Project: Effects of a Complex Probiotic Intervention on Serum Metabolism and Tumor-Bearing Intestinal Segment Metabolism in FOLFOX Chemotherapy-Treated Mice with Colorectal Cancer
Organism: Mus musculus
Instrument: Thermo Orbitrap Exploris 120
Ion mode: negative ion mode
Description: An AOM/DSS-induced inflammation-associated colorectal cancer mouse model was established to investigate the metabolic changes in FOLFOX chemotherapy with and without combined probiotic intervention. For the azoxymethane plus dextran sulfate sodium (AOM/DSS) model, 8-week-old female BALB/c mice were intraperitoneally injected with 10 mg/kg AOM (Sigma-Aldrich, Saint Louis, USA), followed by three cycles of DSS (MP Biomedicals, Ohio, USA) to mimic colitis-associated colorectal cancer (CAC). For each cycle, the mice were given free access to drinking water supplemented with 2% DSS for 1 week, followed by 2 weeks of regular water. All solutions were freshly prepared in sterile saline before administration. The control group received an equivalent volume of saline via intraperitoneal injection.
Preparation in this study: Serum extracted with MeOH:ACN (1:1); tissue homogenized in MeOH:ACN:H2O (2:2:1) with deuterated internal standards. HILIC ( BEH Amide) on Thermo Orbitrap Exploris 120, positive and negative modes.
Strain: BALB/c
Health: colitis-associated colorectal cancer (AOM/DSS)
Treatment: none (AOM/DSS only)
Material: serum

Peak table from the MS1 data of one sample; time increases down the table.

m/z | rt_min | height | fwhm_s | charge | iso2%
121.039 | 2.81 | 8.1e4 | 4 | - | -
374.990 | 2.81 | 8.0e4 | 5 | - | -
459.295 | 2.81 | 8.0e4 | 5 | - | -
153.016 | 2.81 | 7.7e4 | 4 | - | -
161.009 | 2.81 | 7.7e4 | 10 | - | -
111.031 | 2.81 | 6.9e4 | 3 | - | -
249.024 | 2.81 | 6.8e4 | 5 | - | -
261.058 | 2.81 | 6.7e4 | 5 | - | -
396.981 | 2.81 | 6.6e4 | 5 | - | -
186.076 | 2.81 | 6.3e4 | 3 | - | -
463.326 | 2.81 | 6.2e4 | 3 | - | -
146.045 | 2.81 | 5.8e4 | 3 | - | -
191.055 | 2.81 | 5.5e4 | 4 | - | -
282.100 | 2.81 | 5.2e4 | 4 | - | -
298.993 | 2.81 | 5.2e4 | 3 | - | -
166.983 | 2.81 | 4.8e4 | 5 | - | -
158.939 | 2.81 | 4.6e4 | 10 | - | -
145.098 | 2.81 | 4.6e4 | 6 | - | -
239.060 | 2.81 | 4.1e4 | 7 | - | -
127.948 | 2.81 | 3.8e4 | 6 | - | -
283.028 | 2.82 | 2.5e5 | 6 | - | -
179.047 | 2.82 | 2.1e5 | 5 | - | -
205.052 | 2.82 | 1.9e5 | 7 | - | -
357.108 | 2.82 | 1.9e5 | 4 | - | -
130.998 | 2.82 | 1.4e5 | 7 | - | -
333.006 | 2.82 | 1.4e5 | 3 | - | -
260.077 | 2.82 | 1.2e5 | 4 | - | -
302.072 | 2.82 | 1.1e5 | 7 | - | -
162.022 | 2.82 | 1.0e5 | 8 | - | -
452.081 | 2.82 | 9.3e4 | 5 | - | -
179.072 | 2.82 | 8.5e4 | 3 | - | -
220.995 | 2.82 | 8.4e4 | 24 | - | -
141.004 | 2.82 | 7.0e4 | 5 | - | -
212.834 | 2.82 | 4.7e4 | 5 | - | -
424.030 | 2.82 | 4.6e4 | 3 | - | -
311.295 | 2.82 | 4.1e4 | 16 | - | -
306.032 | 2.83 | 4.9e5 | 3 | - | -
230.046 | 2.83 | 4.2e5 | 3 | - | -
550.313 | 2.83 | 3.0e5 | 3 | - | -
314.064 | 2.83 | 2.8e5 | 5 | - | -
150.039 | 2.83 | 2.7e5 | 4 | - | -
290.054 | 2.83 | 2.0e5 | 3 | - | -
192.029 | 2.83 | 1.5e5 | 5 | - | -
134.865 | 2.83 | 1.4e5 | 14 | - | -
298.069 | 2.83 | 1.1e5 | 5 | - | -
316.061 | 2.83 | 1.1e5 | 4 | - | -
342.086 | 2.83 | 1.0e5 | 3 | - | -
122.024 | 2.83 | 6.9e4 | 8 | - | -
179.038 | 2.83 | 6.0e4 | 6 | - | -
451.088 | 2.83 | 5.8e4 | 5 | - | -
131.038 | 2.83 | 5.3e4 | 4 | - | -
211.000 | 2.85 | 1.5e6 | 3 | - | -
208.984 | 2.85 | 4.3e5 | 3 | - | -
179.107 | 2.85 | 3.9e5 | 3 | - | -
223.097 | 2.85 | 3.0e5 | 3 | - | -
283.067 | 2.85 | 2.2e5 | 12 | - | -
132.867 | 2.85 | 2.0e5 | 6 | - | -
157.025 | 2.85 | 1.7e5 | 3 | - | -
305.247 | 2.85 | 1.4e5 | 41 | - | -
370.111 | 2.85 | 1.3e5 | 6 | - | -
100.040 | 2.85 | 1.3e5 | 5 | - | -
210.016 | 2.85 | 1.3e5 | 10 | - | -
158.988 | 2.85 | 5.0e4 | 35 | - | -
136.862 | 2.85 | 4.3e4 | 5 | - | -
79.957 | 2.86 | 1.5e6 | 2 | - | -
558.985 | 2.86 | 2.2e5 | 2 | - | -
387.106 | 2.86 | 2.0e5 | 5 | - | -
381.083 | 2.86 | 1.1e5 | 7 | - | -
212.034 | 2.86 | 9.3e4 | 5 | - | -
307.263 | 2.86 | 5.6e4 | 52 | - | -
126.905 | 2.86 | 5.0e4 | 7 | - | -
278.980 | 2.87 | 5.9e5 | 5 | 1 | -
137.035 | 2.87 | 2.7e5 | 3 | - | -
1021.085 | 2.87 | 2.3e5 | 3 | - | -
181.000 | 2.87 | 2.0e5 | 7 | - | -
912.045 | 2.87 | 1.8e5 | 3 | - | -
225.087 | 2.87 | 1.7e5 | 6 | - | -
664.013 | 2.87 | 7.8e4 | 4 | - | -
1061.613 | 2.88 | 1.0e6 | 3 | - | -
936.599 | 2.88 | 9.4e5 | 3 | - | -
811.585 | 2.88 | 6.8e5 | 3 | 1 | -
1186.627 | 2.88 | 5.1e5 | 2 | - | -
1062.113 | 2.88 | 4.9e5 | 3 | - | -
374.035 | 2.88 | 4.5e5 | 3 | - | -
875.592 | 2.88 | 3.9e5 | 3 | - | -
235.081 | 2.88 | 3.2e5 | 3 | - | -
1072.604 | 2.88 | 2.0e5 | 3 | - | -
266.018 | 2.88 | 1.8e5 | 6 | - | -
404.104 | 2.88 | 1.4e5 | 7 | - | -
303.232 | 2.89 | 7.2e5 | 85 | - | -
1146.099 | 2.89 | 2.0e5 | 3 | - | -
474.108 | 2.89 | 2.0e5 | 3 | - | -
106.980 | 2.89 | 1.4e5 | 5 | - | -
307.138 | 2.89 | 1.1e5 | 6 | - | -
80.965 | 2.89 | 1.0e5 | 5 | - | -
173.081 | 2.89 | 7.2e4 | 5 | - | -
125.006 | 2.90 | 1.5e6 | 5 | - | -
332.078 | 2.90 | 1.1e6 | 4 | 2 | -
492.118 | 2.90 | 9.0e5 | 5 | 1 | 7
125.004 | 2.90 | 7.0e5 | 5 | - | -
